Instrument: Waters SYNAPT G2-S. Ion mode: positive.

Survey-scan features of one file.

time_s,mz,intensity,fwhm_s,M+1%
630,127.087,3.6e2,164,-
630,624.844,3.0e2,32,-
630,221.139,2.9e2,36,-
630,241.104,2.2e2,32,-
633,718.836,7.1e2,113,-
633,229.105,5.6e2,73,-
633,174.103,4.6e2,80,-
633,150.091,4.4e2,80,-
633,262.181,4.4e2,237,-
633,259.152,4.3e2,154,-
633,401.143,3.6e2,35,-
633,422.882,3.3e2,125,-
633,354.290,3.3e2,32,-
633,221.075,3.1e2,45,-
633,465.173,2.6e2,45,-
633,176.107,2.2e2,33,-
638,485.380,1.2e3,16,-
638,255.120,6.0e2,109,-
638,303.105,5.1e2,173,-
638,228.233,4.7e2,40,-
638,207.124,2.7e2,53,-
641,273.095,2.0e3,241,-
641,452.829,4.8e2,68,-
641,270.978,4.2e2,124,-
641,192.111,3.7e2,28,-
641,262.114,3.5e2,209,-
641,165.139,3.3e2,144,-
641,154.099,3.2e2,80,-
641,164.083,2.7e2,25,-
646,553.380,1.7e3,13,-
646,315.178,1.5e3,192,-
646,216.129,6.9e2,85,-
646,135.092,5.8e2,25,-
646,114.092,5.1e2,166,-
646,191.129,5.0e2,68,-
646,287.146,4.8e2,185,-
646,561.362,4.5e2,32,-
646,745.589,4.3e2,49,-
646,199.095,3.8e2,45,-
646,429.319,3.6e2,36,-
646,175.098,3.5e2,48,-
646,396.873,2.9e2,64,-
646,159.102,2.5e2,41,-
650,361.147,1.5e3,245,16
650,312.260,3.1e2,28,-
650,808.737,3.1e2,21,-
654,243.121,1.5e3,254,-
654,110.072,1.2e3,232,-
654,650.852,6.9e2,32,-
654,229.069,6.4e2,262,-
654,257.100,5.1e2,32,-
654,556.858,4.8e2,88,-
654,792.770,4.6e2,81,-
654,760.819,3.1e2,25,-
654,100.076,2.7e2,48,-
654,203.129,2.6e2,28,-
658,176.119,7.3e2,241,-
658,285.204,7.3e2,253,-
658,138.092,5.3e2,117,-
658,438.856,4.7e2,104,-
658,318.124,4.7e2,84,-
658,190.097,4.1e2,149,-
658,289.067,2.9e2,36,-
658,345.190,2.5e2,36,-
661,582.400,1.4e3,20,-
661,761.565,7.1e2,48,40
661,190.912,5.5e2,140,-
661,171.064,3.6e2,20,-
661,153.071,3.4e2,33,-
661,710.804,3.2e2,28,-
661,577.245,3.1e2,16,-
661,232.169,3.0e2,33,-
661,241.106,3.0e2,53,-
661,128.954,2.7e2,60,-
666,740.751,3.9e2,48,-
666,520.816,3.9e2,79,-
666,350.253,3.8e2,64,-
666,400.218,3.5e2,104,-
666,273.130,3.4e2,119,-
666,389.252,2.8e2,41,-
666,161.019,2.7e2,21,-
669,271.188,1.1e3,249,-
669,436.858,9.1e2,165,-
669,410.851,5.5e2,118,-
669,350.258,5.4e2,76,-
669,761.574,3.9e2,43,73
669,175.123,3.4e2,36,-
669,377.209,3.4e2,48,-
669,293.170,3.1e2,33,-
669,740.761,2.6e2,28,-
669,658.788,2.3e2,53,-
669,181.098,2.3e2,25,-
674,257.136,1.8e3,241,-
674,179.064,1.7e3,245,-
674,271.152,1.4e3,201,-
674,582.861,8.8e2,112,-
674,333.153,4.8e2,129,-
674,277.104,3.7e2,77,-
674,165.048,3.5e2,44,-
674,168.114,3.4e2,128,-
674,329.157,3.3e2,124,-
674,130.159,3.1e2,28,-
674,121.077,2.6e2,109,-
678,245.100,1.5e3,245,-
678,174.128,1.3e3,177,-
678,381.110,7.2e2,232,-
678,304.300,6.9e2,174,-
678,329.190,4.9e2,20,-
678,489.195,4.3e2,72,-
678,750.786,4.1e2,104,-
678,692.836,4.0e2,84,-
678,174.093,3.5e2,28,-
678,834.739,2.0e2,48,-
682,611.422,1.4e3,20,55
682,109.077,9.1e2,225,-
682,333.094,6.9e2,149,-
682,546.822,5.3e2,71,-
682,150.092,4.9e2,101,-
682,831.681,3.6e2,92,-
682,471.236,3.4e2,20,-
682,487.210,2.9e2,28,-
682,770.848,2.7e2,84,-
682,274.097,2.4e2,33,-
682,801.701,2.2e2,44,-
682,782.736,2.2e2,28,-
686,360.248,7.0e2,28,-
686,327.251,4.9e2,56,-
686,488.872,4.5e2,177,-
686,401.139,3.2e2,25,-
686,231.146,3.1e2,99,-
686,624.846,3.1e2,76,-
686,829.726,2.5e2,20,-
689,123.092,1.9e3,241,-
689,194.129,5.3e2,164,-
689,264.845,4.5e2,48,-
689,151.098,3.4e2,81,-
689,243.085,3.1e2,40,-
694,326.889,5.5e2,71,-
694,471.288,3.6e2,20,-
694,132.081,2.6e2,25,-
698,301.162,1.1e3,241,-
698,167.118,5.0e2,193,-
698,192.113,4.5e2,81,-
698,802.793,4.4e2,53,-
698,190.134,4.3e2,129,-
698,719.537,4.0e2,25,-
698,718.827,2.7e2,28,-
702,640.443,7.6e2,16,-
702,178.134,6.1e2,44,-
702,637.966,6.1e2,16,-
702,133.077,5.5e2,49,-
702,151.124,4.9e2,261,-
702,588.806,4.2e2,109,-
702,181.109,3.9e2,112,-
702,178.098,3.5e2,60,-
702,808.742,3.4e2,76,-
702,705.503,3.2e2,84,-
702,240.004,2.5e2,33,-
702,192.125,2.4e2,28,-
706,233.078,1.1e3,249,-
706,149.108,5.8e2,229,-
706,270.978,4.0e2,40,-
706,376.218,2.6e2,40,-
706,533.221,2.6e2,31,-
710,441.110,8.8e2,20,-
710,384.845,7.3e2,104,-
710,163.123,5.2e2,169,-
710,214.112,4.5e2,44,-
710,509.095,3.9e2,36,-
710,221.163,3.3e2,104,-
710,269.135,3.0e2,56,-
710,272.152,2.3e2,33,-
710,430.385,2.3e2,53,-
714,485.303,8.0e2,23,-
714,389.095,7.2e2,31,-
714,469.327,6.9e2,28,-
714,413.322,4.9e2,53,-
714,493.123,4.9e2,31,-
714,350.257,4.7e2,51,-
714,289.069,4.2e2,180,-
714,274.173,3.9e2,43,-
714,104.071,3.2e2,81,-
714,562.801,3.1e2,81,-
714,204.151,3.0e2,64,-
714,218.140,2.1e2,28,-
717,705.130,1.7e3,15,-
717,633.112,1.4e3,20,-
717,706.131,1.4e3,23,-
717,707.133,1.0e3,16,-
717,259.115,6.3e2,172,-
717,152.083,4.5e2,217,-
717,271.116,3.8e2,60,-
717,173.109,3.4e2,28,-
717,281.051,3.2e2,23,-
717,251.127,2.9e2,76,-
717,733.539,2.9e2,84,-
722,162.103,1.1e3,225,-
722,355.153,6.6e2,31,-
722,712.232,5.1e2,25,-
722,371.126,4.4e2,25,-
722,166.109,4.2e2,168,-
722,177.140,3.0e2,43,-
722,166.135,2.9e2,56,-
722,245.114,2.8e2,81,-
722,152.107,2.7e2,157,-
722,243.929,2.5e2,56,-
722,200.144,2.4e2,36,-
726,216.128,6.8e2,132,-
726,425.137,5.1e2,28,-
726,374.124,4.8e2,64,-
726,669.466,4.8e2,16,55
726,465.171,4.0e2,20,-
726,463.878,3.7e2,28,-
726,241.176,2.7e2,20,-
726,197.128,2.6e2,33,-
726,257.098,2.6e2,43,-
726,269.209,2.3e2,40,-
730,289.126,7.5e2,144,-
730,139.099,6.1e2,254,-
730,359.204,5.0e2,116,-
730,293.173,4.6e2,60,-
730,634.870,4.5e2,68,-
730,179.129,3.2e2,28,-
730,289.140,2.3e2,23,-
730,166.951,2.3e2,28,-
734,150.103,1.1e3,210,-
734,354.285,9.8e2,160,-
734,157.084,5.2e2,290,-
734,189.053,4.9e2,56,-
734,356.192,3.7e2,137,-
734,175.123,3.5e2,44,-
734,726.780,2.7e2,25,-
734,536.163,2.3e2,41,-
738,137.108,9.9e2,241,-
738,139.087,5.9e2,156,-
738,175.135,5.7e2,28,-
738,250.870,5.0e2,48,-
738,430.390,4.5e2,31,-
738,191.129,3.9e2,116,-
738,642.818,3.7e2,41,-
738,174.104,3.7e2,92,-
738,163.087,3.5e2,84,-
738,204.124,3.4e2,68,-
738,122.072,3.4e2,61,-
738,172.153,3.3e2,77,-
738,159.093,2.7e2,28,-
742,530.847,6.4e2,104,-
742,150.977,4.5e2,225,-
742,421.230,4.1e2,53,-
742,167.078,3.8e2,48,-
742,297.237,3.5e2,28,-
742,300.882,3.0e2,44,-
742,646.764,2.3e2,28,-
742,167.093,2.2e2,40,-
745,187.095,6.6e2,77,-
745,377.120,6.4e2,81,-
745,208.145,3.9e2,28,-
745,761.590,3.8e2,40,-
745,203.129,3.3e2,48,-
745,126.087,3.2e2,61,-
745,312.259,3.2e2,31,-
745,171.064,2.8e2,84,-
745,259.094,2.5e2,48,-
745,113.071,1.9e2,36,-
750,663.455,1.9e3,20,-
750,286.952,5.9e2,77,-
750,151.087,5.1e2,242,-
750,221.075,4.2e2,140,-
750,156.081,3.7e2,84,-
750,217.144,2.3e2,48,-
754,125.108,1.8e3,225,-
754,351.099,1.5e3,209,-
754,135.003,9.6e2,180,-
754,410.852,6.9e2,28,-
754,310.915,6.6e2,28,-
754,421.147,4.6e2,112,-
754,284.295,2.8e2,28,-
754,192.175,2.7e2,28,-
754,380.898,2.4e2,23,-
754,239.149,2.2e2,16,-
758,174.083,8.1e2,108,-
758,787.585,5.4e2,48,-
758,147.092,5.0e2,104,-
758,371.160,4.5e2,35,-
758,183.094,4.3e2,44,-
758,336.129,3.9e2,61,-
758,130.160,3.3e2,56,-
758,376.259,2.9e2,20,-
758,182.191,2.3e2,28,-
762,341.267,7.2e2,92,-
762,329.230,5.0e2,229,-
762,161.108,4.9e2,84,-
762,124.076,4.6e2,56,-
762,165.103,4.5e2,60,-
762,307.191,2.6e2,28,-
762,100.076,2.0e2,59,-
766,261.131,1.2e3,254,-
766,177.114,5.8e2,241,-
766,229.107,4.6e2,36,-
766,612.191,3.0e2,28,-
766,399.248,3.0e2,76,-
766,181.134,2.4e2,31,-
766,243.083,2.4e2,31,-
766,119.088,2.2e2,35,-
770,230.248,1.2e3,238,-
770,152.119,7.8e2,201,-
770,350.254,5.3e2,31,-
770,179.119,3.7e2,40,-
770,177.103,3.4e2,69,-
770,400.217,3.2e2,15,-
770,284.330,3.1e2,33,-
770,361.241,2.8e2,31,-
773,138.103,1.5e3,230,-
773,193.132,5.6e2,101,-
773,343.172,4.9e2,168,-
773,190.135,4.8e2,48,-
773,318.122,3.9e2,79,-
773,166.123,3.5e2,40,-
773,338.341,3.4e2,31,-
773,350.269,2.8e2,28,-
773,338.107,2.5e2,36,-
773,165.050,2.0e2,44,-
778,201.074,1.5e3,68,-
778,111.092,1.1e3,221,-
778,331.209,1.0e3,136,-
778,360.248,7.1e2,36,-
778,227.126,7.1e2,49,-
778,719.520,6.8e2,28,-
778,187.096,5.4e2,28,-
778,353.211,2.6e2,61,-
778,255.059,2.6e2,28,-
782,122.097,1.8e3,249,-
782,218.108,8.4e2,177,-
782,779.150,8.0e2,25,-
782,164.118,7.3e2,112,-
782,499.150,4.8e2,20,-
782,155.119,2.5e2,20,-
782,299.147,2.5e2,44,-
786,483.178,1.5e3,28,-
786,415.152,5.7e2,25,-
786,264.845,5.6e2,48,-
786,533.220,3.1e2,32,-
786,303.107,3.0e2,28,-
790,758.219,1.7e3,25,-
790,759.222,1.5e3,20,68
790,112.896,1.2e3,100,-
790,234.895,1.1e3,28,-
790,123.941,9.5e2,35,-
790,107.968,9.5e2,32,-
790,114.894,7.2e2,24,-
790,236.168,7.1e2,76,-
790,399.177,7.1e2,25,-
790,453.849,5.9e2,36,-
790,373.219,5.7e2,40,-
790,255.120,5.5e2,60,-
790,385.293,5.1e2,104,-
790,153.113,4.9e2,152,-
790,426.828,4.5e2,76,-
790,259.153,4.2e2,28,-
795,248.871,2.0e3,20,-
795,352.897,2.0e3,20,-
795,368.872,2.0e3,24,-
795,682.796,1.8e3,24,-
795,750.783,1.6e3,15,-
795,478.836,1.6e3,15,-
795,384.847,1.4e3,12,-
795,410.849,1.3e3,15,-
795,463.876,1.3e3,20,-
795,572.834,1.3e3,15,-
795,792.765,1.3e3,24,-
795,190.912,1.2e3,15,-
795,259.915,1.2e3,24,-
795,311.256,1.2e3,116,-
795,614.814,1.1e3,24,-
795,834.746,1.1e3,24,-
795,243.942,9.9e2,24,-
795,588.807,9.7e2,17,-
795,710.806,8.9e2,15,-
795,175.132,8.7e2,56,-
795,370.868,8.3e2,24,-
795,124.924,8.0e2,12,-
795,354.895,7.9e2,28,-
795,794.768,7.7e2,15,-
795,685.201,7.6e2,12,-
795,386.842,7.4e2,12,-
795,250.868,7.0e2,96,-
795,218.920,7.0e2,17,-
795,667.834,6.9e2,15,-
795,520.818,6.7e2,28,-
795,275.890,6.6e2,20,-
795,178.123,6.4e2,63,-
795,658.790,6.2e2,17,-
795,103.076,6.0e2,45,-
795,630.791,5.8e2,24,-
795,379.913,5.7e2,20,-
795,454.832,5.4e2,28,-
795,479.850,5.0e2,40,-
795,782.736,4.9e2,20,-
795,457.269,4.9e2,56,-
795,632.789,4.4e2,17,-
